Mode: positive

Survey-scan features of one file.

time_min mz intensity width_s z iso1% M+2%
18.06 156.963 2.9e1 5 - - -
18.06 276.890 2.4e1 3 - - -
18.06 217.858 2.1e1 10 - - -
18.07 414.727 1.6e1 3 - - -
18.07 125.958 1.3e1 4 - - -
18.08 363.785 6.8e1 15 - - -
18.08 241.885 4.6e1 7 - - -
18.08 248.867 1.5e1 6 - - -
18.09 263.862 4.2e1 3 - - -
18.09 288.890 1.8e1 3 - - -
18.10 259.882 4.3e1 6 - - -
18.10 597.644 1.9e1 4 - - -
18.10 304.892 3.8e1 5 - - -
18.10 494.789 1.5e1 4 - - -
18.10 230.889 1.3e1 4 - - -
18.11 115.967 4.2e1 11 - - -
18.11 361.791 2.1e1 5 - - -
18.12 318.793 3.0e1 6 - - -
18.12 285.889 2.2e1 4 - - -
18.12 262.862 1.8e1 5 - - -
18.13 256.883 3.0e1 8 - - -
18.13 155.985 1.9e1 5 - - -
18.14 201.003 2.2e1 2 - - -
18.14 481.711 1.6e1 4 - - -
18.16 244.869 3.0e1 7 - - -
18.17 131.930 1.3e1 5 - - -
18.18 262.855 1.9e1 4 - - -
18.19 318.788 3.0e1 4 - - -
18.19 406.779 1.8e1 4 - - -
18.19 126.975 1.4e1 4 - - -
18.20 247.866 2.2e1 4 - - -
18.20 218.871 1.5e1 3 - - -
18.21 159.964 5.1e1 6 - - -
18.24 159.967 5.3e1 14 - - -
18.25 149.952 1.6e1 9 - - -
18.26 115.962 3.6e1 4 - - -
18.26 112.956 3.0e1 5 - - -
18.26 117.958 1.4e1 8 - - -
18.27 143.960 5.0e1 12 - - -
18.27 259.890 3.2e1 7 - - -
